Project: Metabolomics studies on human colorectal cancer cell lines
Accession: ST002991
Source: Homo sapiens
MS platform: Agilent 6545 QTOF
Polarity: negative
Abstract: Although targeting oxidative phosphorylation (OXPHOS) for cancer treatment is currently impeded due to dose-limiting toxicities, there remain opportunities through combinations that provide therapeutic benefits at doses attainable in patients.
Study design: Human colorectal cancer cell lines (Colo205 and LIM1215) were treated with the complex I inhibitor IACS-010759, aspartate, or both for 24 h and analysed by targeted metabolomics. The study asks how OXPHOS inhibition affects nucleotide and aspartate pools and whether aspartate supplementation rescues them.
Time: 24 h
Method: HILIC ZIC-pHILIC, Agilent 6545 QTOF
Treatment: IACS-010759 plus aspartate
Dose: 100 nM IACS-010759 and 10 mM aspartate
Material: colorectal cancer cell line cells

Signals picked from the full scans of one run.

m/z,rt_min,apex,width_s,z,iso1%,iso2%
342.024,2.08,1.2e4,3,1,15,-
251.034,2.08,1.0e4,5,-,-,-
547.077,2.08,9.9e3,8,-,-,-
417.074,2.09,1.0e6,4,1,17,3
435.085,2.09,2.1e5,7,1,23,5
234.004,2.09,1.5e5,9,1,15,2
234.022,2.09,8.5e4,9,1,12,2
252.015,2.09,8.4e4,13,1,23,-
416.088,2.09,6.5e4,5,-,-,-
190.014,2.09,6.4e4,8,1,16,-
329.092,2.09,5.9e4,6,1,25,-
373.082,2.09,5.6e4,6,1,22,4
434.100,2.09,5.6e4,7,-,-,-
146.025,2.09,4.5e4,8,-,-,-
616.065,2.09,4.5e4,6,-,-,-
389.076,2.09,4.3e4,5,1,23,-
326.031,2.09,3.8e4,8,1,20,-
433.066,2.09,3.8e4,8,-,-,-
799.132,2.09,3.8e4,5,1,48,13
190.031,2.09,3.1e4,9,-,-,-
329.113,2.09,3.1e4,6,1,15,-
817.145,2.09,3.0e4,7,1,49,-
373.103,2.09,2.9e4,6,1,26,-
708.094,2.09,2.7e4,5,2,49,-
146.040,2.09,2.3e4,9,-,-,-
634.076,2.09,2.3e4,7,-,-,-
326.051,2.09,2.1e4,7,-,-,-
389.098,2.09,2.0e4,5,-,-,-
433.089,2.09,1.9e4,8,-,-,-
508.064,2.09,1.7e4,6,2,54,-
233.020,2.09,1.7e4,7,-,-,-
608.105,2.09,1.7e4,5,1,35,-
717.602,2.09,1.7e4,4,-,-,-
617.084,2.09,1.7e4,5,-,-,-
599.099,2.09,1.6e4,5,2,68,-
347.103,2.09,1.5e4,7,1,30,-
726.106,2.09,1.5e4,5,-,-,-
372.099,2.09,1.5e4,5,-,-,-
407.089,2.09,1.5e4,6,-,-,-
451.078,2.09,1.4e4,9,1,30,-
